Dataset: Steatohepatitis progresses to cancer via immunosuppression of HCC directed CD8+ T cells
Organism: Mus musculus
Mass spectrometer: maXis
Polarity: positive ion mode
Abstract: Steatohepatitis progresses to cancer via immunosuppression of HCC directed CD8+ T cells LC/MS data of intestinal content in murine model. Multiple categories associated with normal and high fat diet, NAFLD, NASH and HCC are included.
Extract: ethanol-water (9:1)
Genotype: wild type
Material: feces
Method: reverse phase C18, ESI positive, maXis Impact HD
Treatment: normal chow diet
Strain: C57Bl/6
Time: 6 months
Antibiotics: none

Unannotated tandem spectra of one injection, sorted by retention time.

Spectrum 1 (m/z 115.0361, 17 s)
[
86.071 | 59
86.989 | 20
87.056 | 68
115.037 | 999
]

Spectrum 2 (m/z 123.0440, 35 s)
[
75.028 | 101
78.040 | 85
84.082 | 75
95.047 | 182
105.047 | 47
123.043 | 999
]

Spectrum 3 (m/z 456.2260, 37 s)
[
86.095 | 112
95.052 | 75
106.084 | 251
110.066 | 89
113.034 | 999
114.035 | 101
132.101 | 302
133.105 | 87
135.043 | 114
139.098 | 96
180.065 | 112
196.097 | 140
199.071 | 85
228.069 | 101
229.078 | 114
238.119 | 85
240.116 | 128
245.058 | 87
247.061 | 142
247.122 | 229
251.044 | 94
258.135 | 144
280.132 | 91
299.124 | 110
318.132 | 85
329.169 | 126
331.139 | 85
350.109 | 114
360.173 | 137
361.093 | 98
372.119 | 91
403.692 | 155
404.199 | 85
422.211 | 521
423.206 | 85
454.157 | 89
]

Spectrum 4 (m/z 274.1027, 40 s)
[
84.073 | 52
98.098 | 69
111.078 | 52
116.072 | 93
127.040 | 84
140.115 | 56
141.070 | 56
151.041 | 58
152.066 | 85
153.060 | 52
158.093 | 59
165.019 | 54
166.093 | 50
170.080 | 56
173.126 | 52
175.030 | 56
183.117 | 59
184.063 | 78
187.104 | 58
191.969 | 128
197.091 | 63
201.099 | 52
209.046 | 56
212.096 | 74
225.122 | 58
228.064 | 74
232.094 | 71
235.069 | 54
237.099 | 58
248.050 | 71
256.082 | 61
257.064 | 63
271.990 | 54
272.096 | 74
272.137 | 154
274.102 | 999
]

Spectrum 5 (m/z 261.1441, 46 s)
[
85.069 | 125
86.097 | 830
112.080 | 88
120.064 | 107
121.069 | 88
123.037 | 110
131.096 | 103
132.958 | 95
141.079 | 103
143.119 | 264
148.060 | 378
150.073 | 110
151.035 | 121
151.086 | 92
152.032 | 114
158.010 | 95
171.077 | 99
171.114 | 327
175.115 | 95
177.005 | 209
195.019 | 121
197.109 | 121
199.051 | 95
201.077 | 136
207.062 | 114
214.078 | 151
219.063 | 121
240.941 | 107
242.140 | 125
243.096 | 118
243.142 | 118
250.071 | 162
253.059 | 92
258.920 | 95
259.009 | 136
261.146 | 999
]

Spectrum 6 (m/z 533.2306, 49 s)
[
134.059 | 88
136.064 | 172
137.046 | 999
144.965 | 100
152.057 | 115
153.072 | 93
162.060 | 91
222.072 | 117
240.100 | 103
242.111 | 88
252.121 | 84
260.090 | 84
267.135 | 84
268.107 | 337
269.026 | 129
269.083 | 122
270.090 | 129
270.999 | 81
291.135 | 120
299.126 | 127
303.120 | 122
306.115 | 91
317.136 | 124
346.043 | 88
382.193 | 153
386.188 | 196
405.198 | 81
447.222 | 997
447.723 | 344
448.224 | 249
456.230 | 167
456.725 | 134
468.696 | 91
490.235 | 124
491.248 | 84
533.229 | 633
]

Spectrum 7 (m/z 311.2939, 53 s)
[
81.070 | 191
83.086 | 154
84.972 | 195
97.065 | 126
100.111 | 162
102.097 | 150
118.086 | 183
125.097 | 195
140.074 | 138
148.070 | 296
149.011 | 134
149.129 | 207
150.009 | 134
152.062 | 126
161.129 | 195
162.058 | 244
166.052 | 203
168.016 | 150
203.939 | 154
213.786 | 211
229.076 | 150
241.213 | 150
247.241 | 244
263.237 | 333
265.254 | 223
266.258 | 207
270.144 | 134
285.296 | 179
292.080 | 175
293.209 | 183
295.092 | 158
296.158 | 179
304.030 | 146
305.051 | 166
309.161 | 138
311.291 | 999
]

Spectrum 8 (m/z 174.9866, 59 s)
[
84.960 | 112
86.099 | 191
98.974 | 598
100.077 | 335
112.982 | 138
114.991 | 197
116.984 | 112
119.084 | 230
120.078 | 138
128.018 | 105
128.046 | 217
128.070 | 138
129.010 | 151
132.958 | 670
141.954 | 158
142.061 | 79
149.961 | 151
150.028 | 79
150.967 | 881
152.953 | 138
153.008 | 217
155.975 | 999
156.945 | 158
160.075 | 651
165.007 | 204
165.035 | 191
167.028 | 197
170.055 | 145
]

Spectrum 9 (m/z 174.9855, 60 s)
[
87.042 | 146
98.973 | 500
111.982 | 316
114.946 | 99
115.037 | 118
116.985 | 353
120.079 | 123
125.070 | 52
128.033 | 151
128.071 | 94
129.052 | 207
129.993 | 236
130.086 | 137
132.959 | 692
133.925 | 113
133.958 | 151
134.876 | 66
134.997 | 113
139.041 | 80
142.952 | 302
147.952 | 104
149.011 | 113
150.967 | 645
151.975 | 104
152.091 | 57
155.944 | 104
155.975 | 999
156.973 | 94
157.020 | 108
157.074 | 85
159.000 | 127
160.075 | 660
166.086 | 132
168.983 | 141
]

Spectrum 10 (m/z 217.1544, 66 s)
[
86.098 | 54
98.977 | 93
106.056 | 53
114.075 | 69
116.987 | 62
118.084 | 173
129.108 | 69
132.104 | 94
135.000 | 46
136.048 | 56
142.951 | 56
150.970 | 179
155.973 | 662
156.980 | 75
158.013 | 85
163.121 | 43
171.152 | 63
173.137 | 120
173.984 | 356
174.985 | 88
175.982 | 41
177.009 | 46
182.112 | 48
191.994 | 75
192.125 | 40
192.980 | 93
193.130 | 44
194.981 | 41
195.016 | 62
199.064 | 48
199.098 | 51
200.147 | 57
201.134 | 72
210.119 | 44
210.969 | 73
217.152 | 999
]

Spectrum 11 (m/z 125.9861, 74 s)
[
84.961 | 999
102.970 | 282
121.984 | 50
125.987 | 219
]

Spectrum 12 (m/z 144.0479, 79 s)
[
84.044 | 79
84.962 | 82
97.082 | 58
98.975 | 507
102.091 | 64
109.027 | 82
113.022 | 103
113.962 | 64
116.972 | 55
117.966 | 70
125.985 | 79
126.040 | 49
126.091 | 94
127.037 | 121
131.970 | 42
132.957 | 76
132.973 | 76
134.999 | 67
144.047 | 999
]

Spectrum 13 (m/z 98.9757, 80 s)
[
83.053 | 65
98.977 | 999
]

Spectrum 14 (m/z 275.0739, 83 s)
[
84.083 | 144
124.084 | 93
129.102 | 96
130.104 | 74
132.958 | 127
147.046 | 60
150.972 | 67
151.035 | 108
155.973 | 96
159.027 | 999
160.031 | 146
167.039 | 79
167.119 | 69
167.967 | 62
173.046 | 74
173.128 | 182
173.994 | 77
174.131 | 67
179.114 | 79
192.977 | 144
196.101 | 57
201.123 | 194
203.996 | 57
204.956 | 62
207.015 | 57
229.064 | 110
230.076 | 72
232.023 | 79
232.078 | 93
232.989 | 89
233.972 | 117
257.054 | 67
262.135 | 79
265.132 | 72
273.187 | 77
275.073 | 556
]

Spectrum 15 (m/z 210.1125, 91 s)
[
83.068 | 59
84.080 | 139
86.096 | 57
87.063 | 57
101.061 | 55
109.062 | 48
110.057 | 52
120.080 | 127
129.105 | 50
131.000 | 55
133.031 | 113
136.042 | 61
140.966 | 57
143.113 | 52
144.000 | 48
157.062 | 48
157.109 | 52
157.132 | 57
158.082 | 48
173.116 | 54
175.118 | 48
180.010 | 67
181.098 | 97
182.082 | 109
184.047 | 75
184.071 | 52
188.090 | 54
191.077 | 77
191.114 | 77
194.143 | 107
195.798 | 77
202.101 | 89
203.131 | 101
204.139 | 69
210.110 | 999
]

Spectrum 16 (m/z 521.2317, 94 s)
[
114.066 | 31
130.083 | 52
133.046 | 55
138.055 | 44
145.065 | 37
153.039 | 58
159.112 | 32
187.104 | 43
204.085 | 58
219.044 | 34
233.060 | 43
235.123 | 34
240.102 | 47
250.130 | 37
256.966 | 34
261.081 | 54
264.172 | 34
272.109 | 999
273.114 | 102
274.139 | 34
281.166 | 40
317.088 | 33
330.122 | 37
341.135 | 36
356.839 | 32
391.662 | 39
394.148 | 33
414.996 | 32
482.186 | 43
503.184 | 34
518.204 | 116
518.259 | 96
518.307 | 32
518.742 | 35
519.228 | 79
519.320 | 38
]

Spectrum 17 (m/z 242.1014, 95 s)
[
85.086 | 87
86.099 | 154
99.045 | 89
123.078 | 82
124.041 | 106
125.021 | 142
127.049 | 360
129.107 | 229
131.075 | 80
140.071 | 94
142.054 | 75
147.043 | 135
148.084 | 113
155.974 | 116
164.077 | 89
173.984 | 106
181.115 | 111
191.141 | 82
197.104 | 84
197.124 | 125
204.073 | 109
206.073 | 94
207.111 | 75
218.043 | 109
219.091 | 101
219.129 | 80
223.986 | 89
224.093 | 997
225.124 | 80
226.115 | 125
230.769 | 106
231.243 | 116
233.144 | 80
234.138 | 82
240.141 | 77
242.104 | 999
]

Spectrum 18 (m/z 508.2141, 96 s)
[
96.043 | 201
97.031 | 127
126.057 | 429
132.963 | 124
138.059 | 219
144.066 | 393
168.060 | 177
183.063 | 145
186.076 | 304
189.087 | 177
197.078 | 148
198.082 | 124
200.087 | 124
204.088 | 579
227.101 | 151
263.078 | 136
265.100 | 154
291.351 | 151
301.097 | 148
305.130 | 597
333.116 | 139
338.082 | 130
354.148 | 180
372.161 | 154
384.708 | 145
400.165 | 127
446.230 | 121
487.186 | 145
491.205 | 145
492.698 | 130
505.162 | 151
505.258 | 236
506.154 | 171
506.193 | 254
506.226 | 234
508.221 | 999
]

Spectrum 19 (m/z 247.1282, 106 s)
[
84.044 | 616
84.079 | 575
86.096 | 708
104.051 | 300
110.070 | 433
114.067 | 366
120.079 | 283
127.891 | 275
130.050 | 408
130.067 | 300
132.102 | 308
136.075 | 616
138.131 | 358
140.101 | 300
143.119 | 458
149.107 | 317
159.061 | 275
159.090 | 466
176.017 | 283
176.091 | 999
177.112 | 275
178.099 | 300
182.077 | 267
182.118 | 283
187.108 | 516
192.110 | 391
201.102 | 591
201.120 | 408
205.079 | 416
211.082 | 267
214.055 | 308
227.141 | 308
228.099 | 283
230.044 | 383
231.108 | 267
240.126 | 342
]

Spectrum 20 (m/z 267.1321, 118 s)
[
75.064 | 108
84.082 | 167
120.080 | 242
130.099 | 151
132.045 | 156
138.055 | 86
139.084 | 100
140.081 | 97
162.052 | 102
167.082 | 326
170.069 | 102
175.118 | 92
178.098 | 89
179.072 | 108
193.132 | 94
210.138 | 124
213.146 | 164
216.133 | 89
225.089 | 86
225.818 | 113
226.129 | 86
234.128 | 113
245.126 | 137
246.130 | 100
248.133 | 116
249.131 | 135
251.150 | 226
258.147 | 121
259.118 | 116
259.756 | 94
264.747 | 94
265.156 | 132
267.130 | 999
]

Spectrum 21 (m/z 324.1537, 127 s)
[
84.082 | 383
86.097 | 999
87.057 | 319
91.052 | 347
116.072 | 609
120.079 | 347
130.050 | 425
142.094 | 340
149.043 | 290
159.075 | 298
166.090 | 602
174.065 | 383
188.017 | 503
199.092 | 283
207.115 | 361
213.122 | 510
232.129 | 361
233.036 | 531
238.097 | 496
241.121 | 482
242.757 | 390
246.049 | 553
248.027 | 432
253.122 | 751
267.168 | 333
274.158 | 305
279.106 | 368
279.170 | 333
279.997 | 794
295.017 | 772
306.140 | 538
307.151 | 461
308.030 | 893
322.090 | 411
322.136 | 907
322.192 | 709
]

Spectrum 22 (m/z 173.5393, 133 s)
[
106.059 | 41
110.061 | 35
113.964 | 318
124.015 | 35
124.966 | 41
127.042 | 41
128.067 | 48
129.005 | 57
129.103 | 38
131.974 | 54
137.963 | 91
138.010 | 83
138.968 | 38
139.992 | 44
141.951 | 35
146.062 | 37
147.012 | 97
148.039 | 500
149.042 | 72
152.009 | 59
153.013 | 38
153.031 | 38
155.969 | 86
156.021 | 41
156.102 | 104
160.985 | 38
161.011 | 999
161.047 | 108
161.100 | 37
161.129 | 53
161.979 | 41
162.031 | 406
162.053 | 174
170.017 | 804
171.015 | 48
171.037 | 50
]

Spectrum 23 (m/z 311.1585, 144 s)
[
86.099 | 90
110.908 | 50
116.073 | 84
129.103 | 121
147.113 | 72
158.095 | 44
161.062 | 69
166.086 | 42
174.090 | 55
175.101 | 44
193.095 | 105
194.105 | 50
194.976 | 41
195.083 | 51
211.105 | 60
212.073 | 44
219.090 | 48
236.095 | 40
241.072 | 41
249.081 | 47
263.080 | 45
264.136 | 51
266.088 | 44
267.106 | 52
269.139 | 53
278.104 | 42
285.104 | 84
291.137 | 48
293.137 | 43
293.187 | 62
299.811 | 41
302.149 | 44
302.181 | 66
302.676 | 62
309.182 | 542
311.158 | 999
]

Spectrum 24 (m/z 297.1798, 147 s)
[
80.050 | 46
83.052 | 25
86.096 | 26
114.067 | 29
116.073 | 50
120.079 | 35
130.087 | 43
132.101 | 26
134.094 | 32
136.077 | 53
147.108 | 26
150.058 | 27
166.050 | 48
166.083 | 53
169.099 | 29
171.155 | 26
180.100 | 424
181.104 | 58
182.047 | 34
182.128 | 106
192.990 | 26
197.129 | 116
209.103 | 32
217.127 | 28
238.101 | 38
239.072 | 29
241.128 | 27
242.185 | 26
251.151 | 33
253.021 | 26
264.173 | 26
278.093 | 84
295.129 | 37
295.163 | 59
295.194 | 30
297.180 | 999
]

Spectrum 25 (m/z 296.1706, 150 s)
[
84.082 | 220
86.099 | 114
110.070 | 155
112.081 | 80
114.066 | 341
120.080 | 133
129.109 | 153
146.061 | 91
152.112 | 98
170.932 | 73
176.073 | 183
182.128 | 599
183.120 | 114
184.145 | 80
190.120 | 112
210.118 | 103
226.159 | 91
231.088 | 96
233.165 | 82
237.137 | 80
242.181 | 71
250.113 | 73
250.152 | 103
250.743 | 91
252.039 | 73
255.063 | 82
273.131 | 82
274.159 | 78
276.159 | 167
277.071 | 75
286.176 | 73
287.161 | 75
294.188 | 171
296.175 | 999
]

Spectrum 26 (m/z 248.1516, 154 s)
[
84.047 | 70
101.072 | 126
112.113 | 104
117.071 | 70
119.050 | 146
120.082 | 54
130.084 | 56
133.059 | 58
147.072 | 64
147.093 | 92
148.106 | 98
150.126 | 118
155.116 | 150
165.108 | 68
166.092 | 70
168.075 | 60
170.072 | 66
176.107 | 68
178.059 | 84
178.076 | 70
194.117 | 66
216.143 | 72
220.029 | 60
225.090 | 702
227.143 | 128
229.204 | 241
231.081 | 62
236.077 | 98
238.061 | 74
241.074 | 80
248.152 | 999
]

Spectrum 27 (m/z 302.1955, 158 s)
[
84.078 | 56
86.097 | 131
102.093 | 61
112.076 | 150
116.068 | 37
121.064 | 38
123.115 | 57
126.132 | 50
128.106 | 107
129.100 | 72
140.072 | 43
142.121 | 169
143.118 | 48
149.093 | 42
154.086 | 47
159.090 | 41
162.068 | 39
164.107 | 39
184.126 | 57
189.121 | 46
193.136 | 193
202.111 | 50
238.176 | 40
266.171 | 137
280.183 | 40
280.688 | 53
282.131 | 66
283.164 | 41
284.183 | 49
287.140 | 40
290.973 | 41
295.138 | 56
300.159 | 59
300.194 | 221
300.263 | 280
302.195 | 999
]

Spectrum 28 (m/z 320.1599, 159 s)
[
84.081 | 543
115.052 | 474
116.072 | 879
120.081 | 844
124.075 | 767
129.106 | 422
133.106 | 370
138.058 | 612
143.105 | 689
149.062 | 370
158.110 | 388
175.116 | 405
177.102 | 336
181.092 | 638
187.043 | 345
191.109 | 689
197.073 | 396
211.146 | 405
214.104 | 388
218.150 | 482
222.103 | 999
228.121 | 370
231.083 | 448
234.146 | 508
253.088 | 388
258.165 | 396
279.734 | 362
290.156 | 586
296.121 | 345
300.146 | 379
301.097 | 465
302.150 | 870
303.173 | 870
305.162 | 413
318.158 | 870
318.208 | 577
]

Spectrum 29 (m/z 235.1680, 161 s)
[
81.070 | 107
93.072 | 150
99.082 | 114
107.082 | 89
109.101 | 86
110.097 | 111
115.050 | 146
120.085 | 207
121.101 | 189
123.077 | 75
129.101 | 75
133.100 | 93
148.114 | 93
155.091 | 114
161.138 | 114
166.090 | 132
170.116 | 89
173.138 | 107
175.142 | 132
176.152 | 75
179.041 | 114
181.984 | 86
185.020 | 78
189.166 | 100
191.146 | 111
192.029 | 111
192.062 | 93
195.009 | 89
203.071 | 100
212.128 | 153
213.132 | 89
218.791 | 150
219.086 | 78
219.135 | 128
224.087 | 136
235.169 | 999
]

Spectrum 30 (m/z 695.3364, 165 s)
[
86.097 | 411
102.055 | 372
129.102 | 472
140.086 | 325
153.075 | 341
164.084 | 310
171.197 | 341
184.075 | 418
198.044 | 333
198.114 | 318
199.102 | 457
201.122 | 999
213.118 | 318
227.109 | 612
229.109 | 356
260.137 | 403
316.102 | 349
442.266 | 426
448.239 | 449
475.263 | 356
513.227 | 356
515.252 | 356
534.690 | 333
544.277 | 403
554.289 | 333
572.217 | 387
627.783 | 341
661.339 | 310
688.345 | 310
692.252 | 442
692.283 | 480
692.387 | 310
692.837 | 511
693.267 | 635
693.337 | 658
693.685 | 318
]

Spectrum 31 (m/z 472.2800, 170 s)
[
86.097 | 277
110.073 | 54
114.064 | 59
116.068 | 92
120.083 | 81
129.098 | 83
130.086 | 61
137.059 | 119
148.115 | 61
156.076 | 77
176.122 | 61
177.067 | 54
177.102 | 55
191.085 | 60
206.117 | 266
207.112 | 54
208.086 | 55
211.109 | 65
218.117 | 57
220.137 | 55
226.115 | 54
236.125 | 216
248.110 | 57
269.160 | 71
307.204 | 77
308.199 | 60
396.666 | 71
426.150 | 60
451.215 | 66
453.170 | 86
454.196 | 70
469.232 | 55
469.278 | 74
470.177 | 118
470.270 | 192
472.280 | 999
]

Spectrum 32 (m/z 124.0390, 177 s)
[
122.962 | 40
123.056 | 408
123.081 | 55
124.039 | 999
124.085 | 126
]

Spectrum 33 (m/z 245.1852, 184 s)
[
80.943 | 34
86.098 | 999
87.102 | 32
97.029 | 44
97.100 | 30
99.082 | 36
106.064 | 34
113.959 | 32
130.086 | 42
131.003 | 42
132.098 | 105
139.050 | 38
149.094 | 36
151.055 | 26
158.998 | 42
160.100 | 34
161.060 | 42
163.112 | 28
164.088 | 34
171.101 | 32
174.072 | 32
176.032 | 36
177.008 | 34
181.103 | 32
186.099 | 30
191.098 | 37
193.051 | 37
196.127 | 33
213.132 | 42
215.033 | 28
221.051 | 37
227.130 | 33
228.114 | 59
236.081 | 40
243.136 | 47
245.183 | 505
]

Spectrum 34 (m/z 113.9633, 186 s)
[
89.952 | 118
90.948 | 492
113.964 | 999
]

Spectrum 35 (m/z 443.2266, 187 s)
[
84.081 | 66
110.076 | 52
114.066 | 54
114.103 | 87
116.072 | 57
119.087 | 58
120.077 | 106
121.065 | 57
130.085 | 49
136.075 | 69
149.061 | 50
175.058 | 49
185.123 | 52
187.145 | 66
199.181 | 95
213.162 | 64
215.143 | 66
225.046 | 76
225.087 | 143
227.175 | 154
229.150 | 208
249.095 | 69
261.125 | 54
272.039 | 69
283.104 | 72
301.133 | 60
309.181 | 60
326.239 | 103
327.243 | 64
329.118 | 85
348.167 | 53
432.254 | 56
440.169 | 76
441.146 | 73
441.238 | 140
443.227 | 999
]

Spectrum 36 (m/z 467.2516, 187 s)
[
86.096 | 148
114.065 | 161
129.101 | 377
133.066 | 112
136.075 | 120
141.066 | 155
147.043 | 112
162.092 | 110
181.084 | 158
191.115 | 117
199.096 | 115
227.144 | 122
232.071 | 112
250.154 | 240
261.156 | 112
263.135 | 112
267.119 | 150
273.174 | 122
274.190 | 158
284.140 | 140
304.202 | 125
316.202 | 140
322.204 | 161
362.209 | 204
397.106 | 130
404.176 | 143
407.180 | 120
425.245 | 176
448.307 | 130
449.237 | 117
464.188 | 191
464.228 | 171
464.768 | 122
465.208 | 285
465.254 | 247
467.251 | 999
]

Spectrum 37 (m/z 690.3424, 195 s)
[
86.098 | 317
136.075 | 136
147.113 | 162
173.091 | 152
178.131 | 130
191.096 | 187
192.065 | 140
213.096 | 130
213.124 | 999
215.145 | 140
236.129 | 152
239.147 | 133
248.092 | 219
267.155 | 130
275.168 | 130
303.170 | 159
329.110 | 219
343.172 | 155
371.162 | 159
384.170 | 171
404.108 | 140
427.247 | 133
442.198 | 149
466.232 | 231
476.578 | 143
673.339 | 143
686.702 | 168
686.994 | 152
687.249 | 162
687.334 | 162
687.919 | 152
688.223 | 162
688.249 | 184
688.306 | 190
688.372 | 225
690.340 | 786
]

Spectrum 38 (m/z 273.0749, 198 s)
[
76.040 | 73
99.044 | 87
105.073 | 98
107.091 | 101
113.957 | 90
123.040 | 180
125.022 | 73
129.053 | 82
129.072 | 127
132.095 | 73
137.045 | 79
153.018 | 113
162.076 | 101
163.038 | 121
168.109 | 79
175.073 | 73
195.076 | 115
202.048 | 115
211.074 | 84
215.101 | 73
216.101 | 96
223.164 | 138
231.138 | 73
236.101 | 93
249.161 | 87
250.972 | 87
253.912 | 73
254.120 | 82
255.096 | 76
255.162 | 76
257.167 | 76
258.056 | 110
258.121 | 84
261.803 | 113
271.148 | 98
273.071 | 999
]

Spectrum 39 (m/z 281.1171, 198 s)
[
86.098 | 183
107.048 | 93
111.047 | 40
117.062 | 57
120.083 | 64
130.063 | 62
133.063 | 159
133.099 | 44
134.072 | 117
161.060 | 149
170.073 | 50
179.154 | 44
180.091 | 54
187.076 | 47
192.089 | 53
199.102 | 44
202.076 | 45
208.100 | 56
218.072 | 45
228.064 | 51
229.090 | 45
232.115 | 50
237.102 | 48
239.049 | 53
241.089 | 57
243.075 | 45
244.105 | 59
261.035 | 62
262.148 | 59
263.063 | 40
263.103 | 121
266.142 | 44
268.216 | 47
270.160 | 42
279.206 | 81
281.116 | 999
]

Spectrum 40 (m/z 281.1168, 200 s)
[
147.028 | 150
150.100 | 140
158.095 | 150
159.080 | 203
161.059 | 261
162.111 | 140
165.089 | 183
173.091 | 145
180.016 | 169
184.122 | 140
186.093 | 121
187.004 | 198
197.043 | 125
198.040 | 121
206.049 | 154
206.135 | 135
206.166 | 130
207.103 | 125
210.047 | 135
219.143 | 116
222.146 | 125
224.819 | 140
225.019 | 164
230.024 | 179
230.081 | 159
232.064 | 145
239.106 | 154
242.039 | 164
243.021 | 227
261.043 | 130
262.084 | 154
263.105 | 169
265.110 | 125
279.200 | 246
279.226 | 135
281.114 | 999
]
